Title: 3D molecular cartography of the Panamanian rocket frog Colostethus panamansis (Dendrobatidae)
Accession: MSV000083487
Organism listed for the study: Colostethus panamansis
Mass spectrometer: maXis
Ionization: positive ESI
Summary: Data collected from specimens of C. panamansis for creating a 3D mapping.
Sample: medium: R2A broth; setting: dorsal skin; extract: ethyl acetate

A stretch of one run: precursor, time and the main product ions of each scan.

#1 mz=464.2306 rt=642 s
BEGIN PEAKS
105.0358  14
149.0601  100
150.0628  9
167.0699  15
340.3585  5
462.3997  5
END PEAKS

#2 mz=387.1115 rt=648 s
BEGIN PEAKS
95.0869  5
99.0797  5
105.0341  13
135.9818  6
149.0593  100
149.9729  5
150.0172  7
150.0646  16
151.1128  5
163.0757  38
164.0790  12
183.0612  5
191.1826  6
195.1020  9
223.0638  7
225.0441  9
227.1305  6
228.0882  6
232.9988  5
233.9942  6
242.9965  6
267.0067  8
287.0191  7
289.1365  5
311.0412  16
314.0330  6
384.1342  6
385.1261  6
END PEAKS

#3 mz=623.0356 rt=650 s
BEGIN PEAKS
269.9365  4
274.9293  4
289.9437  5
290.0075  5
290.9363  4
307.1879  4
329.9613  5
331.9546  9
333.9469  4
337.1046  13
338.1034  4
351.9593  6
352.9448  4
353.9548  4
373.9695  5
393.9685  16
395.9688  5
413.9793  14
415.9701  12
455.9870  16
456.9922  4
457.9834  8
475.9954  14
477.9887  25
540.0055  71
541.0083  9
558.0173  27
623.0312  100
END PEAKS

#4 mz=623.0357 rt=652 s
BEGIN PEAKS
269.9370  4
287.9452  4
289.9404  5
290.9290  5
311.9520  5
331.9514  10
333.9518  6
337.1059  9
338.1039  4
351.9617  8
352.9444  5
353.9570  6
393.9698  22
395.9676  4
411.9799  4
413.9766  11
415.9713  11
455.9875  16
456.9845  4
457.9843  6
475.9925  26
477.9897  39
478.9895  6
540.0040  91
541.0081  12
558.0162  25
559.0207  5
623.0297  100
END PEAKS

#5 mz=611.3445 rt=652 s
BEGIN PEAKS
119.0829  5
123.0426  5
123.1144  5
135.1188  6
145.1003  6
149.0588  6
173.1315  8
289.2486  7
311.2320  5
337.1027  33
338.1106  7
369.2423  6
371.2494  11
429.2575  8
431.2744  20
432.2822  4
489.2851  10
491.2948  43
492.3061  12
549.3032  18
550.3134  7
551.3193  53
552.3170  14
553.3211  6
608.4186  7
609.3263  26
609.3920  5
611.3381  100
END PEAKS

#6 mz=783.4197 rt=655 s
BEGIN PEAKS
95.0901  3
171.1241  4
197.1220  4
293.2106  3
337.1026  12
353.2266  3
381.1315  19
382.1375  4
423.2467  4
467.3150  4
469.2489  4
471.1912  3
483.3016  4
543.3325  9
544.3259  3
601.3400  3
603.3542  10
604.3387  4
661.3532  9
663.3679  20
664.3248  4
721.3763  12
722.3693  7
723.3906  39
724.4010  6
725.4056  6
781.3949  22
783.4106  100
END PEAKS

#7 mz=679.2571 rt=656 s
BEGIN PEAKS
337.1046  54
338.1054  9
365.1352  100
365.1945  5
365.2291  12
365.2630  4
366.1409  18
367.2410  11
381.1270  4
END PEAKS

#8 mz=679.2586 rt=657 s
BEGIN PEAKS
149.0575  4
337.1042  57
338.1054  9
363.2157  4
365.1347  100
365.2266  7
366.1397  20
367.1378  4
367.2521  9
END PEAKS

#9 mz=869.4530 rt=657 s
BEGIN PEAKS
147.1173  6
185.1143  3
187.1508  3
195.0949  3
199.1281  3
233.1944  4
293.2030  4
337.0947  5
381.1282  9
382.1339  4
397.3841  3
481.2589  3
539.3535  4
555.2629  4
599.4330  5
600.4259  3
630.3685  3
689.3716  3
697.3436  3
749.3834  8
750.4041  5
807.4125  8
809.4294  13
810.4289  10
836.3916  3
866.5280  4
867.4387  20
869.4476  100
END PEAKS

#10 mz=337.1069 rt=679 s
BEGIN PEAKS
109.1036  8
121.1027  6
125.0996  6
142.1561  6
149.0988  8
149.1324  6
151.1140  9
153.1278  6
179.1062  7
180.1412  8
192.1405  7
215.1476  11
220.0712  8
221.1906  6
234.1383  6
249.1814  7
253.1377  7
259.2036  6
277.0537  8
279.0480  9
293.1972  8
306.2078  10
307.2292  6
323.1686  10
335.3456  7
337.1039  100
END PEAKS

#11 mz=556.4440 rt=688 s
BEGIN PEAKS
95.0847  27
107.0893  17
109.0988  33
133.0847  41
135.1173  20
144.0797  17
149.1326  20
151.1481  19
166.0858  21
173.1508  34
175.0983  21
177.1158  28
191.1063  17
205.1922  21
211.1689  17
261.1141  17
301.0657  18
356.0723  18
365.1389  40
366.1353  25
373.2776  27
393.2107  23
433.2911  31
493.3144  100
494.3063  22
495.3093  19
553.3274  98
554.3412  50
END PEAKS

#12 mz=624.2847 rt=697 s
BEGIN PEAKS
105.0339  5
163.0750  24
393.9693  4
477.9889  5
540.0062  14
558.0167  5
622.0292  100
622.3879  4
END PEAKS

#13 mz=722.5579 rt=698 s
BEGIN PEAKS
115.1132  38
117.0909  26
173.1529  100
174.1578  18
175.1328  41
185.1346  14
214.1534  10
231.1962  56
233.1734  27
234.1771  10
269.7199  7
289.2364  11
291.2192  10
337.1026  7
347.2748  10
365.1359  25
369.2621  12
371.2355  9
381.1306  8
427.3127  6
429.2783  7
463.3610  9
487.3255  12
540.4076  8
665.4098  7
719.4259  15
719.4932  9
720.4412  17
END PEAKS

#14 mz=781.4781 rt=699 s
BEGIN PEAKS
133.0823  2
265.2549  2
337.1025  2
401.3732  1
460.3880  1
539.3734  2
541.3821  3
554.0054  2
599.3964  2
601.4180  5
602.4211  2
659.4077  4
660.4061  3
661.4282  16
662.4368  3
663.4531  1
717.4448  1
719.4406  8
720.4396  3
721.4490  22
722.4537  9
723.4376  2
777.4256  2
777.5341  2
778.4557  2
778.5327  1
779.4511  25
781.4729  100
END PEAKS

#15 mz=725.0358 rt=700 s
BEGIN PEAKS
115.1115  28
117.0913  22
167.1079  6
173.1537  100
174.1576  18
175.1293  20
185.1329  8
214.1543  21
231.1965  27
232.1983  6
233.1774  16
289.2343  7
291.2169  5
313.1954  5
347.2832  10
365.1335  8
365.2964  5
381.1274  7
429.2872  6
487.3228  6
601.4175  7
612.4754  5
662.4357  5
665.3914  10
721.4432  7
722.4647  7
723.4171  18
723.4548  21
END PEAKS

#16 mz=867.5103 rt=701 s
BEGIN PEAKS
101.0620  2
133.0827  1
227.1296  1
265.2514  1
469.2551  2
554.0095  2
625.3986  2
627.4321  2
685.4301  3
687.4379  5
688.4516  3
745.4475  3
746.4567  2
747.4612  8
748.4732  4
805.4603  6
806.4687  7
807.3969  2
807.4862  21
808.4856  13
809.4971  3
863.4785  1
863.5887  2
864.4771  2
864.5883  2
864.6365  3
865.4919  24
867.5063  100
END PEAKS

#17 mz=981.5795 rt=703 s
BEGIN PEAKS
136.1208  2
147.1187  2
189.1627  2
337.1028  2
417.3079  2
480.4384  2
491.2662  2
540.4579  2
600.4711  2
720.5182  2
739.4684  2
799.4988  2
801.5223  2
859.5203  4
860.5087  3
861.5353  7
862.5359  3
919.5439  10
920.5343  5
921.5569  21
922.4614  2
922.5535  5
923.5544  3
977.5493  5
977.6475  4
978.5571  5
979.5594  43
981.5714  100
END PEAKS

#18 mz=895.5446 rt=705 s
BEGIN PEAKS
117.0874  2
175.1326  2
183.1383  2
187.1496  2
190.1685  2
453.4062  3
595.4194  2
655.4515  3
713.4639  3
715.4347  3
715.4674  3
773.4805  5
774.5040  2
775.4889  8
776.4901  3
833.5062  10
834.5089  3
835.5170  20
836.5244  6
837.5165  4
891.5073  6
891.6402  2
892.5073  6
892.5624  2
893.1406  2
893.3484  3
893.5204  29
895.5380  100
END PEAKS

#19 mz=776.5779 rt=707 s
BEGIN PEAKS
95.0853  18
133.0858  100
133.1039  24
135.1148  25
147.1208  21
159.1143  21
177.1145  56
189.1623  39
257.2466  40
274.2678  16
301.2743  20
339.3077  23
381.3456  23
397.3442  19
399.3602  43
435.2809  18
459.3824  30
460.3813  27
599.3931  23
659.4130  26
717.4086  21
719.4305  71
720.4254  21
721.4554  24
759.5442  28
773.4916  21
774.5117  18
776.5715  45
END PEAKS

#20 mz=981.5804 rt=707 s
BEGIN PEAKS
121.1018  4
213.1619  1
217.1924  2
234.1227  2
253.1403  1
349.2771  1
479.4199  2
480.4286  3
517.3542  1
540.4460  3
741.4884  1
745.4562  1
801.4988  4
802.5114  2
859.5224  4
860.5224  2
861.5311  7
862.5219  3
919.5393  5
920.5373  3
921.5438  11
922.5637  5
923.5750  1
977.5341  4
978.5557  3
979.4142  1
979.5653  27
981.5740  100
END PEAKS

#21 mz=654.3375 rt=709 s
BEGIN PEAKS
337.0296  6
337.1053  100
338.1089  24
339.1129  6
365.1379  4
393.0892  12
525.1805  14
526.1804  5
581.2420  57
582.2483  19
637.3045  35
638.3118  18
651.4269  7
652.4207  5
END PEAKS

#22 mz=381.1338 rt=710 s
BEGIN PEAKS
109.0996  2
111.1167  1
118.0691  1
119.0845  1
126.0918  1
147.1192  1
165.0879  1
178.0905  1
179.1639  2
181.1583  2
182.1201  2
206.1175  2
234.1104  5
234.1403  1
254.1395  1
291.1747  6
293.1380  1
293.1901  1
304.2274  1
308.2432  1
318.2109  3
322.2063  2
336.2256  2
343.2172  2
362.2732  1
379.2047  1
379.2642  2
381.1306  100
END PEAKS

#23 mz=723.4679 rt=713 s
BEGIN PEAKS
123.1165  3
158.0814  3
173.1543  4
337.1010  6
365.1370  4
381.1295  7
421.3319  3
483.3777  4
541.3845  7
542.4441  9
543.4020  10
544.4159  3
601.4073  15
602.4113  4
603.4183  17
604.4203  8
661.4301  20
662.4296  8
663.4389  35
664.4470  12
665.4503  4
719.4413  3
720.4382  9
720.5369  10
721.3888  5
721.4462  52
721.5358  10
723.4622  100
END PEAKS

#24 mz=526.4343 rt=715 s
BEGIN PEAKS
105.0639  13
109.0613  12
109.1053  12
113.0633  12
133.0846  71
137.1272  13
159.1253  13
161.1335  21
177.1139  31
179.1848  13
183.1389  15
191.1832  16
201.1281  16
213.1651  13
239.1437  13
327.2054  15
403.3147  27
404.2808  20
404.3155  30
463.3393  77
464.3367  68
465.3406  13
469.3871  24
469.4472  15
493.3395  12
509.4129  23
523.3621  100
524.3625  73
END PEAKS

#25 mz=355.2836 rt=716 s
BEGIN PEAKS
123.1166  3
124.0760  3
125.0925  3
137.0918  3
141.0540  3
145.0992  3
165.0464  2
168.1062  2
173.1374  4
175.1170  4
179.1062  4
193.0958  3
207.0928  3
233.1120  3
239.1211  3
277.2152  3
309.1384  4
311.2009  3
317.2785  3
338.1948  2
339.2444  2
353.1855  2
355.2822  100
END PEAKS

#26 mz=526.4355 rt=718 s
BEGIN PEAKS
119.0523  18
121.0996  27
133.0876  48
147.0919  15
149.0988  18
159.1170  17
177.1294  19
189.1304  18
189.1607  16
191.1815  44
201.1311  16
247.1307  19
261.1484  18
327.1963  21
391.2893  15
403.2724  22
403.3192  32
404.3222  22
451.3224  21
463.3357  76
464.3385  36
465.3502  19
523.2947  23
523.3597  100
523.5986  64
524.3593  78
524.6066  57
524.8295  21
END PEAKS

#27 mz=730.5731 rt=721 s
BEGIN PEAKS
109.1035  8
115.0758  8
115.1124  44
117.0915  12
141.1234  6
149.1312  6
173.1539  100
174.1565  8
175.1339  17
231.1969  26
233.1715  9
289.2381  7
305.2451  6
319.2311  6
337.1012  14
347.2716  6
369.1970  8
404.2883  7
413.3410  19
414.3406  8
473.3623  9
523.3600  7
675.4078  9
727.3658  7
727.4759  23
727.9825  6
728.4990  12
730.5647  21
END PEAKS

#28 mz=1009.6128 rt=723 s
BEGIN PEAKS
213.1663  1
342.2650  2
476.3409  2
507.3420  2
508.4571  2
515.3731  2
568.4724  1
666.4440  1
679.4572  1
709.4586  1
829.5373  2
830.5397  2
887.5589  2
888.5591  2
889.5624  3
947.5565  4
947.6382  2
948.5807  3
949.5765  14
950.5831  7
951.6115  2
952.5957  1
1005.5778  4
1006.5921  5
1006.7122  2
1007.5887  35
1007.7546  2
1009.6074  100
END PEAKS

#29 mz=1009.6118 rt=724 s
BEGIN PEAKS
97.1080  2
125.1320  2
143.0735  2
205.1611  2
215.1445  3
273.2835  2
407.2316  2
509.3508  2
830.5431  2
887.5121  2
887.5861  2
888.5511  2
889.5535  3
889.5848  3
947.5750  7
948.4945  2
948.5693  2
949.5790  10
950.5845  5
951.6049  3
952.6052  2
1005.5831  4
1005.6945  2
1006.5768  9
1006.6779  2
1007.3972  3
1007.5978  29
1009.6110  100
END PEAKS

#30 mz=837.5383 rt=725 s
BEGIN PEAKS
121.0965  2
161.1293  2
221.1461  2
456.4291  2
595.4453  2
597.4491  2
655.4603  3
656.4677  2
657.4521  4
658.4714  2
715.4163  3
715.4835  5
716.4816  3
717.4901  8
719.4886  2
773.4890  2
774.4761  3
775.4953  14
776.5058  5
777.5040  22
778.4464  3
778.5133  11
779.5184  5
833.5057  2
834.5096  5
834.6238  2
835.5188  37
837.5311  100
END PEAKS

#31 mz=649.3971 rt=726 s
BEGIN PEAKS
337.1034  100
338.1073  19
469.3332  4
529.3506  13
589.3704  13
590.3738  9
591.3810  10
647.4146  12
649.3907  59
END PEAKS

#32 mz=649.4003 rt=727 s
BEGIN PEAKS
337.1041  100
338.1051  17
365.1376  4
469.3250  7
529.3457  16
531.3655  8
589.3723  16
591.3815  6
647.4133  13
649.3918  46
END PEAKS

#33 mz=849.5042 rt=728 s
BEGIN PEAKS
95.0899  2
119.0875  3
128.1087  2
129.0880  2
201.1660  2
249.1786  2
267.1625  2
295.2413  2
359.0259  2
456.3184  2
549.3831  2
609.3981  2
669.4644  6
670.4328  3
671.4394  3
729.4596  6
730.4532  3
731.4698  4
787.4850  2
789.4614  10
790.4929  9
791.4860  5
791.5379  3
846.6046  3
847.3873  2
847.4708  4
847.5213  4
849.4933  100
END PEAKS

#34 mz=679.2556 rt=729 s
BEGIN PEAKS
337.1040  46
338.1034  11
365.1360  100
366.1378  24
617.4067  7
618.4009  5
677.4178  15
END PEAKS

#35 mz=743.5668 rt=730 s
BEGIN PEAKS
115.1121  34
117.0897  39
137.1315  8
173.1528  100
174.1538  9
175.1368  15
177.1624  7
185.1352  7
231.1932  37
232.2028  7
233.1752  31
347.2729  9
348.2841  7
365.1380  8
365.2883  6
371.2375  8
399.2054  9
405.3147  6
415.2445  6
425.3762  15
427.3977  10
429.2804  7
463.3932  6
487.4108  9
489.4253  6
740.4042  7
740.4449  7
741.4501  12
END PEAKS

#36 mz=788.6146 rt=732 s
BEGIN PEAKS
115.1121  22
117.0907  23
135.1173  10
173.1538  100
174.1574  16
231.1955  28
232.1994  11
243.2094  19
260.2371  66
261.2241  14
278.2476  23
289.2369  19
328.3182  17
347.2762  14
424.3823  11
570.5236  23
571.5212  12
588.5331  24
589.5316  19
606.5441  24
607.5407  11
731.4694  16
751.5948  13
756.5345  12
785.5412  12
786.5216  14
786.5737  16
788.6072  65
END PEAKS

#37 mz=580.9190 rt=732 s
BEGIN PEAKS
117.0923  100
140.0496  22
188.1072  18
195.0640  17
233.1723  53
235.1679  23
271.1202  21
313.1950  16
323.1723  17
337.1036  51
338.0972  33
371.2501  30
378.0845  16
389.2496  20
429.2801  21
430.2872  15
459.3387  16
461.3248  25
519.2948  17
519.3688  35
520.4086  32
521.3453  50
523.3574  27
545.3127  19
577.4041  30
578.4376  17
579.3214  32
579.3752  85
END PEAKS

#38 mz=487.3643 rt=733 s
BEGIN PEAKS
105.0695  3
107.0877  3
125.0560  2
125.0953  2
145.1063  2
153.0946  3
153.1238  2
164.0714  2
165.1215  2
171.1179  2
183.1800  3
191.1750  2
217.2080  3
223.1658  3
227.0933  3
249.1022  3
294.2152  3
381.2167  2
381.3105  2
383.2921  2
419.3156  3
437.2180  2
444.3350  3
451.2192  3
484.3732  5
485.3286  4
485.3809  5
487.3604  100
END PEAKS

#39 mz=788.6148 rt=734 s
BEGIN PEAKS
115.1106  42
117.0713  11
117.0936  45
173.1527  100
174.1481  10
175.1313  26
215.1804  10
231.1942  57
232.1968  14
243.2116  34
244.2126  12
251.1421  13
260.2378  95
261.2179  11
278.2451  20
328.3237  15
425.3831  10
588.5283  13
589.5312  15
606.5397  12
607.5599  10
608.5550  11
751.5983  14
756.5302  12
757.0458  11
785.4966  11
786.5365  13
788.6092  55
END PEAKS

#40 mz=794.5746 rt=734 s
BEGIN PEAKS
99.0833  1
123.0451  2
173.1535  1
195.1003  2
337.1202  1
461.2934  2
731.4607  2
732.4880  2
735.5089  2
757.0335  1
791.4825  4
791.5613  3
792.5047  3
794.5690  100
END PEAKS

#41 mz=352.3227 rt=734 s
BEGIN PEAKS
121.1063  51
123.1152  56
127.1092  47
131.0855  48
135.1191  56
149.1312  54
165.0912  43
168.0975  53
177.1636  58
178.1675  46
179.0722  55
179.1552  74
195.0605  64
219.1698  46
221.1204  49
235.0890  97
251.1579  46
261.1505  73
278.1951  45
293.1329  73
295.1523  43
306.2269  61
307.1595  51
333.1576  48
335.2932  60
336.2976  100
336.3462  57
350.2968  50
END PEAKS

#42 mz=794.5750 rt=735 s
BEGIN PEAKS
120.0923  1
123.1180  1
152.1535  1
161.1237  1
165.0571  1
173.1527  2
197.0871  2
207.0963  2
225.1077  1
231.1945  1
251.0310  2
291.1935  1
293.2110  1
305.2064  1
337.1077  1
365.1399  2
523.3315  1
674.4445  1
731.4683  1
732.5078  1
735.4914  2
736.4723  1
791.4882  6
791.5482  2
792.4430  2
792.4954  3
792.5436  3
794.5677  100
END PEAKS

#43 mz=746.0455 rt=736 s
BEGIN PEAKS
115.1118  21
116.1151  6
117.0932  23
157.1218  6
159.1374  7
173.1544  100
174.1597  11
175.1342  21
176.1442  7
185.1325  11
231.1969  26
233.1757  16
289.2398  9
291.2161  7
371.2365  11
405.3191  6
411.4049  5
427.3901  8
428.4012  5
429.4099  8
485.3533  7
489.4270  5
607.4526  5
689.4379  9
743.5181  6
743.5915  6
744.4464  6
744.5259  11
END PEAKS

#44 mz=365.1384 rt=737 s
BEGIN PEAKS
95.0750  67
95.0890  52
100.0777  50
105.0379  45
109.0674  54
121.1039  71
123.0419  51
123.1140  73
125.0963  57
164.0768  45
179.0696  67
184.1758  34
205.1958  50
219.1096  34
236.1226  34
243.0688  32
243.1030  98
247.0160  37
264.1676  43
305.1790  92
305.2333  32
322.1954  37
329.2528  35
338.2262  36
349.1909  37
362.3102  33
363.1489  68
363.2857  100
END PEAKS

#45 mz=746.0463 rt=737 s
BEGIN PEAKS
115.1119  28
117.0904  31
173.1540  100
174.1546  16
175.1319  20
231.1955  38
232.1948  9
233.1768  14
255.1587  8
289.2321  7
291.2128  7
347.2774  7
365.1475  5
369.2632  9
387.2689  6
407.2990  6
427.3949  10
429.2919  5
429.4066  11
472.4229  5
489.4365  6
549.4321  8
561.3898  6
609.4614  6
617.4254  6
743.4574  10
744.4655  5
744.5238  8
END PEAKS

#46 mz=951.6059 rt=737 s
BEGIN PEAKS
277.0608  2
308.2649  2
338.1069  2
426.3558  2
490.3162  2
495.2522  2
509.4718  3
769.5388  3
770.5399  3
771.5489  4
772.5519  3
773.5331  3
829.5573  2
830.5449  3
831.5659  2
832.5569  5
866.4874  2
888.5558  2
889.5710  10
890.5673  9
891.5750  16
892.5797  13
921.4610  3
947.5810  5
948.5612  4
949.5856  49
949.6883  5
951.5987  100
END PEAKS

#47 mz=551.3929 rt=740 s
BEGIN PEAKS
131.0679  7
135.0810  10
147.1147  7
221.0783  11
235.1330  9
266.9994  10
282.2775  10
295.1480  12
299.0792  10
341.1647  7
355.0676  10
429.3303  24
429.4024  7
431.3525  24
432.3187  7
432.3571  18
433.3495  10
489.3523  34
490.3466  9
491.3726  61
492.3695  30
493.3013  8
493.3877  14
548.3492  12
548.8533  15
549.3730  84
549.4586  8
551.3910  100
END PEAKS

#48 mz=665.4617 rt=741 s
BEGIN PEAKS
96.0876  6
177.1586  4
223.0898  4
323.1460  6
337.1043  18
401.3668  5
483.3754  17
485.3894  12
543.3986  27
544.4137  6
545.3792  9
545.4158  35
546.4315  12
547.3506  6
602.4172  6
603.4319  31
604.4283  16
605.4278  28
606.4419  12
607.3849  8
636.4186  5
636.9056  7
662.4401  9
662.4953  5
663.3143  5
663.4410  80
663.5250  7
665.4554  100
END PEAKS

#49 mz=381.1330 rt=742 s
BEGIN PEAKS
123.1203  2
151.0681  2
164.0250  2
165.0961  2
201.0459  2
204.1240  2
206.1274  3
225.1603  3
234.1076  8
235.1062  2
236.0507  2
236.1326  2
245.1603  3
253.0797  2
254.0472  2
256.1516  3
279.1284  3
280.1760  2
291.1725  13
292.1758  3
319.1463  2
322.2066  3
332.2597  2
336.2289  8
337.2406  2
338.2327  2
339.1805  2
381.1295  100
END PEAKS

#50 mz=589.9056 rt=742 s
BEGIN PEAKS
102.0704  22
117.0918  12
133.0859  100
134.0856  11
144.0740  20
177.1113  62
178.1154  22
188.1032  30
197.1114  13
199.1273  18
221.1384  41
254.1465  12
265.1606  11
283.1748  14
285.2769  12
333.1890  29
365.1352  12
375.2055  13
377.2123  29
421.2422  19
471.3416  11
531.3953  19
587.4012  19
587.4641  14
588.4030  14
589.8994  12
END PEAKS

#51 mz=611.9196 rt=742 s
BEGIN PEAKS
117.0933  20
133.0861  93
141.1635  17
144.0799  31
161.1165  17
166.0868  26
175.0953  23
175.1366  24
177.1122  100
188.1031  45
221.1373  47
283.1758  29
289.1584  14
327.2068  15
329.3117  20
333.1840  77
377.2164  19
421.2321  17
603.3988  17
609.4263  65
610.4036  41
611.9109  16
END PEAKS
